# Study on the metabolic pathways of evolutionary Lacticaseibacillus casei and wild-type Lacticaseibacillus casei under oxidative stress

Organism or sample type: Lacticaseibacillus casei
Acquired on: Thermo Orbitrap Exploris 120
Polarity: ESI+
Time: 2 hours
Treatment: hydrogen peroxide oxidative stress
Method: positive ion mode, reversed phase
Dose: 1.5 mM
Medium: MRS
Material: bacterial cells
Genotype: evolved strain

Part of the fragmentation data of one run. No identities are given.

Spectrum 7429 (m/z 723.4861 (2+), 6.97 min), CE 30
Major [over 50%]: 495.266 / 551.328 / 607.391
Moderate [10 to 50%]: 309.279 / 552.331 / 663.452
Minor [up to 10%]: 155.071 / 177.112 / 184.073 / 306.279 / 310.281 / 313.273 / 323.295 / 341.271 / 439.206 / 496.269 / 607.262 / 607.489 / 608.394 / 664.456 / 705.580

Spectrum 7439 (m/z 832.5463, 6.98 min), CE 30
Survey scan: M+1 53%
Major [over 50%]: 832.545
Minor [up to 10%]: 89.059 / 184.073 / 221.084 / 264.269 / 265.249 / 282.279 / 300.289 / 355.070 / 634.612 / 651.648 / 652.624

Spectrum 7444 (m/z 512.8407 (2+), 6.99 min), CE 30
Major [over 50%]: 311.294 / 701.392 / 745.419
Moderate [10 to 50%]: 109.101 / 133.086 / 177.112 / 307.263 / 312.298 / 702.396 / 746.424 / 1007.649 / 1008.652
Minor [up to 10%]: 107.086 / 121.101 / 123.117 / 135.117 / 137.133 / 147.117 / 149.133 / 245.227 / 263.236 / 308.266 / 569.311 / 613.338 / 787.517 / 831.544 / 832.552 / 875.573

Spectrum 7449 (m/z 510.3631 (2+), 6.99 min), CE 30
Major [over 50%]: 133.086 / 307.263
Moderate [10 to 50%]: 109.101 / 123.117 / 177.112 / 308.267
Minor [up to 10%]: 107.086 / 117.091 / 121.101 / 130.086 / 131.070 / 134.090 / 135.117 / 137.133 / 147.117 / 149.133 / 161.132 / 163.148 / 175.097 / 175.148 / 221.138 / 245.226 / 263.237 / 283.176 / 289.254 / 309.280 / 697.358 / 741.390

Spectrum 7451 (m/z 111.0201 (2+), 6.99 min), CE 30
Major [over 50%]: 90.507 / 99.512 / 111.020
Moderate [10 to 50%]: 78.999 / 83.997 / 88.004 / 115.964
Minor [up to 10%]: 69.994 / 79.500 / 79.997 / 90.008 / 91.009 / 91.505 / 98.000 / 100.014 / 100.510 / 131.533 / 133.974 / 138.980 / 156.990

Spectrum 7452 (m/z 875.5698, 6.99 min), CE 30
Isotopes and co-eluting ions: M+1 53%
Major [over 50%]: 875.568
Minor [up to 10%]: 874.559 / 875.120 / 875.211 / 876.017

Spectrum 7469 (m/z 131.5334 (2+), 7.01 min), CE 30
Major [over 50%]: 90.507 / 99.512 / 111.020
Moderate [10 to 50%]: 86.096 / 88.004 / 112.018 / 131.533
Minor [up to 10%]: 69.994 / 78.999 / 91.009 / 91.505 / 100.014 / 100.510 / 111.522 / 115.964 / 133.975 / 138.980

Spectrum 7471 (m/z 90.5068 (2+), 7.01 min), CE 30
Major [over 50%]: 44.049
Minor [up to 10%]: 41.575 / 60.385 / 63.249 / 67.890 / 72.081 / 126.343

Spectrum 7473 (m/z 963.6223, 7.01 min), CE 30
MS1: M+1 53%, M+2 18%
Major [over 50%]: 963.621
Minor [up to 10%]: 107.061 / 107.072 / 133.086 / 311.294 / 312.298

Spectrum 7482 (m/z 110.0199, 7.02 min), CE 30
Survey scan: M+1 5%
Major [over 50%]: 77.999 / 110.020
Moderate [10 to 50%]: 42.034 / 68.993 / 78.999 / 87.004 / 88.004 / 89.008 / 90.008
Minor [up to 10%]: 69.994 / 82.997 / 83.997 / 97.010 / 98.014 / 99.013

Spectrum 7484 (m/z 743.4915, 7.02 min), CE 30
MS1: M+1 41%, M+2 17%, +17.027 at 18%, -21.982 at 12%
Major [over 50%]: 743.490
Minor [up to 10%]: 184.073 / 306.279 / 308.295

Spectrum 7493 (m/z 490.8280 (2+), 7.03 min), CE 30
Major [over 50%]: 657.367 / 701.393
Moderate [10 to 50%]: 109.101 / 307.263 / 658.370 / 702.395 / 963.622 / 964.624
Minor [up to 10%]: 107.086 / 121.101 / 123.117 / 133.086 / 135.117 / 137.133 / 149.133 / 161.133 / 177.112 / 207.101 / 245.226 / 263.238 / 308.269 / 311.294 / 481.261 / 525.289 / 569.315 / 743.489 / 787.521 / 831.543

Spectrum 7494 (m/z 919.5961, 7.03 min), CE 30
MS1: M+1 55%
Major [over 50%]: 919.595
Minor [up to 10%]: 311.294 / 312.297

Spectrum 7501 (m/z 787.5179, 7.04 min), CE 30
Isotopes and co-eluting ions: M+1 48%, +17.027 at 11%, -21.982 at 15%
Major [over 50%]: 787.516
Moderate [10 to 50%]: 184.073
Minor [up to 10%]: 124.087 / 125.071 / 185.077

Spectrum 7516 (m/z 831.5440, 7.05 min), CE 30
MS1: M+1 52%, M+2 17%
Major [over 50%]: 831.542
Minor [up to 10%]: 184.073 / 282.279 / 300.290 / 650.643 / 651.648

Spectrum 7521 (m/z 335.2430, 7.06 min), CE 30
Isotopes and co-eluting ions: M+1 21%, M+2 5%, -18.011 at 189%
Major [over 50%]: 67.054 / 81.070 / 95.086 / 165.041 / 205.108 / 221.102 / 226.928 / 237.096
Moderate [10 to 50%]: 109.101 / 111.953 / 165.084

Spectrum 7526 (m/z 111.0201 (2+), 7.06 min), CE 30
Major [over 50%]: 90.507 / 111.020
Moderate [10 to 50%]: 78.999 / 83.997 / 88.004 / 99.512 / 115.964
Minor [up to 10%]: 69.994 / 79.997 / 89.002 / 90.008 / 91.009 / 91.505 / 98.000 / 100.014 / 100.510 / 131.534 / 133.975 / 138.980

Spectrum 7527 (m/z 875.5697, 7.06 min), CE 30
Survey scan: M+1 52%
Major [over 50%]: 875.569
Minor [up to 10%]: 875.123 / 875.211 / 876.018

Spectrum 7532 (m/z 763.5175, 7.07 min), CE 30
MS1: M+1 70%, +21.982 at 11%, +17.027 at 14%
Major [over 50%]: 101.071
Minor [up to 10%]: 184.073 / 495.264 / 496.269 / 552.329

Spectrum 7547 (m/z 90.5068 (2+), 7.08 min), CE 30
Major [over 50%]: 44.049
Minor [up to 10%]: 49.522 / 59.809 / 62.551 / 63.622 / 66.832 / 72.081 / 82.935 / 102.210 / 122.909 / 169.102

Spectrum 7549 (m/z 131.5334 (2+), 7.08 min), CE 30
Major [over 50%]: 90.507 / 99.512 / 111.020
Moderate [10 to 50%]: 78.999 / 86.096 / 88.004 / 112.018 / 131.533
Minor [up to 10%]: 69.994 / 91.009 / 91.505 / 100.014 / 100.510 / 111.522 / 115.964 / 133.975 / 138.980

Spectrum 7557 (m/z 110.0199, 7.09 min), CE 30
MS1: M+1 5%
Major [over 50%]: 77.999 / 110.020
Moderate [10 to 50%]: 42.034 / 68.993 / 78.999 / 87.004 / 88.004 / 89.008 / 90.008
Minor [up to 10%]: 69.994 / 82.996 / 83.997 / 97.009 / 98.014 / 99.014

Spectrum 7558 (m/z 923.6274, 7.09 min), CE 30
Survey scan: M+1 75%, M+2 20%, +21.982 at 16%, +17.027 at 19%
Major [over 50%]: 923.626
Minor [up to 10%]: 923.137 / 924.008 / 924.109

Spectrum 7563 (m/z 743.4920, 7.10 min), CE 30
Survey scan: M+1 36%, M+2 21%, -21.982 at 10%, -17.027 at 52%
Major [over 50%]: 743.491
Minor [up to 10%]: 184.073 / 306.277 / 308.295

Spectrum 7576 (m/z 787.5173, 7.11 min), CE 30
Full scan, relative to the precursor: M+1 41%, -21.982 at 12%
Major [over 50%]: 787.516
Minor [up to 10%]: 124.087 / 184.073

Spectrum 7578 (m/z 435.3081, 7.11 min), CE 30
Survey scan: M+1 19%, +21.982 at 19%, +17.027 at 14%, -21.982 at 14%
Major [over 50%]: 435.308
Minor [up to 10%]: 161.132 / 229.194 / 257.227

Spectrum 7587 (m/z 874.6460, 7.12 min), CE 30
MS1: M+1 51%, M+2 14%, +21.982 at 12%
Major [over 50%]: 311.294
Moderate [10 to 50%]: 133.086
Minor [up to 10%]: 312.298

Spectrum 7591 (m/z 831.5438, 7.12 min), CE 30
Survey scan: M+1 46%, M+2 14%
Major [over 50%]: 831.543
Minor [up to 10%]: 184.073 / 311.294 / 650.644

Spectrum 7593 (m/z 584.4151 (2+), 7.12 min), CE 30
Major [over 50%]: 257.226 / 329.247
Moderate [10 to 50%]: 133.086 / 161.132
Minor [up to 10%]: 175.148 / 177.112 / 229.195 / 258.229 / 283.176 / 330.250

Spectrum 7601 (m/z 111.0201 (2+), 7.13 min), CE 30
Major [over 50%]: 90.507 / 99.512 / 111.020
Moderate [10 to 50%]: 78.999 / 83.997 / 88.004 / 115.964
Minor [up to 10%]: 69.994 / 79.996 / 90.008 / 91.009 / 91.505 / 98.000 / 100.014 / 100.510 / 131.533 / 133.975 / 138.980

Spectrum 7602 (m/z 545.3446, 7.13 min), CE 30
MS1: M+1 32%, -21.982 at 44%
Major [over 50%]: 545.342
Minor [up to 10%]: 307.263

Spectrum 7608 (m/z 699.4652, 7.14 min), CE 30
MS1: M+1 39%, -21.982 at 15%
Major [over 50%]: 699.465
Minor [up to 10%]: 699.145 / 699.211 / 699.713 / 699.785

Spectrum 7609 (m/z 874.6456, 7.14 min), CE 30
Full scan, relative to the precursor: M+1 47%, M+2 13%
Major [over 50%]: 311.294 / 312.298
Moderate [10 to 50%]: 133.086

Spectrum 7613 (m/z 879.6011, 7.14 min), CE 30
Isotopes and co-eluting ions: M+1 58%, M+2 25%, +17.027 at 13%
Major [over 50%]: 879.599
Minor [up to 10%]: 879.148 / 879.240 / 879.960 / 880.048

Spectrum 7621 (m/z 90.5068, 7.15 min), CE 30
Major [over 50%]: 44.049
Minor [up to 10%]: 71.895

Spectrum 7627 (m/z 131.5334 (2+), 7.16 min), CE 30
Major [over 50%]: 90.507 / 99.512 / 111.020
Moderate [10 to 50%]: 78.999 / 86.096 / 88.004 / 91.505 / 112.018 / 131.533
Minor [up to 10%]: 69.994 / 83.997 / 91.009 / 100.014 / 100.510 / 111.522 / 115.964 / 133.975 / 138.980

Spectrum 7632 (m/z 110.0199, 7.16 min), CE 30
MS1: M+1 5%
Major [over 50%]: 77.999 / 110.020
Moderate [10 to 50%]: 42.034 / 78.999 / 87.004 / 88.004 / 89.008
Minor [up to 10%]: 68.993 / 69.994 / 82.997 / 83.997 / 90.008 / 97.009 / 98.014 / 99.013

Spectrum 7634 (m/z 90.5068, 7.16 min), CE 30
Major [over 50%]: 41.400 / 45.572 / 58.999 / 61.620 / 66.347 / 89.002

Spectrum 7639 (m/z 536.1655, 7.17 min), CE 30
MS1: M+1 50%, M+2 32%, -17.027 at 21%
Major [over 50%]: 281.051 / 299.062
Moderate [10 to 50%]: 73.047 / 147.066 / 149.045 / 167.056 / 221.085 / 223.063 / 322.078 / 326.965 / 341.017 / 344.976 / 359.028 / 415.036
Minor [up to 10%]: 81.070 / 89.060 / 91.057 / 114.074 / 188.092 / 190.072 / 225.043 / 239.095 / 282.052 / 300.062 / 311.293 / 355.069 / 367.992 / 382.043

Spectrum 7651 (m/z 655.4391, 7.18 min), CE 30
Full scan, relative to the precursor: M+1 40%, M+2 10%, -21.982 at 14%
Major [over 50%]: 655.438
Minor [up to 10%]: 655.147 / 655.669 / 655.727

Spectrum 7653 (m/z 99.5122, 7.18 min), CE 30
Major [over 50%]: 58.029 / 69.034 / 83.086
Moderate [10 to 50%]: 58.013

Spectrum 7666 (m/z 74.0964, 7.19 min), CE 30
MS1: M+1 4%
Major [over 50%]: 74.096
Minor [up to 10%]: 46.065

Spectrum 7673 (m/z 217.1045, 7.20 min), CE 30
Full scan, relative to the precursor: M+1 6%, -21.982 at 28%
Major [over 50%]: 217.104
Minor [up to 10%]: 81.035

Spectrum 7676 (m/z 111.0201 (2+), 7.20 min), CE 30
Major [over 50%]: 90.507 / 99.512 / 111.020
Moderate [10 to 50%]: 78.999 / 83.997 / 88.004 / 115.964
Minor [up to 10%]: 69.994 / 79.997 / 91.009 / 91.505 / 98.000 / 100.014 / 100.510 / 131.533 / 133.975 / 138.980

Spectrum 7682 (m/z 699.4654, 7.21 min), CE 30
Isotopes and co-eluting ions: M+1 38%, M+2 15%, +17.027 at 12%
Major [over 50%]: 699.465
Minor [up to 10%]: 282.279

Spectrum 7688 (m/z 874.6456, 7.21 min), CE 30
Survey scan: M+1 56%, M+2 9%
Major [over 50%]: 311.294
Moderate [10 to 50%]: 133.086
Minor [up to 10%]: 312.297

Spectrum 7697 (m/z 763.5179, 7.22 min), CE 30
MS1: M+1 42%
Major [over 50%]: 101.071
Minor [up to 10%]: 89.060 / 184.073 / 311.294

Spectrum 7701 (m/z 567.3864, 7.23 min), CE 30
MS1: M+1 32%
Major [over 50%]: 567.386
Minor [up to 10%]: 63.044

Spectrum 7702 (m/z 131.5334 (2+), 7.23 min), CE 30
Major [over 50%]: 90.507 / 99.512 / 111.020
Moderate [10 to 50%]: 78.999 / 86.096 / 88.004 / 91.505 / 112.018 / 131.533
Minor [up to 10%]: 69.994 / 79.997 / 89.002 / 91.009 / 100.014 / 100.510 / 111.522 / 115.964 / 133.974 / 138.980

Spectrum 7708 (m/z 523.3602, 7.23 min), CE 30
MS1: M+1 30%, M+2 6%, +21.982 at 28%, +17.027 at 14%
Major [over 50%]: 523.360
Minor [up to 10%]: 95.085

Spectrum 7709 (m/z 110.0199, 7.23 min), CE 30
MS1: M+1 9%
Major [over 50%]: 77.999 / 78.999 / 88.004 / 110.020
Moderate [10 to 50%]: 42.034 / 68.993 / 87.004 / 89.008 / 98.014
Minor [up to 10%]: 69.994 / 82.996 / 83.997 / 90.008 / 97.010 / 99.013
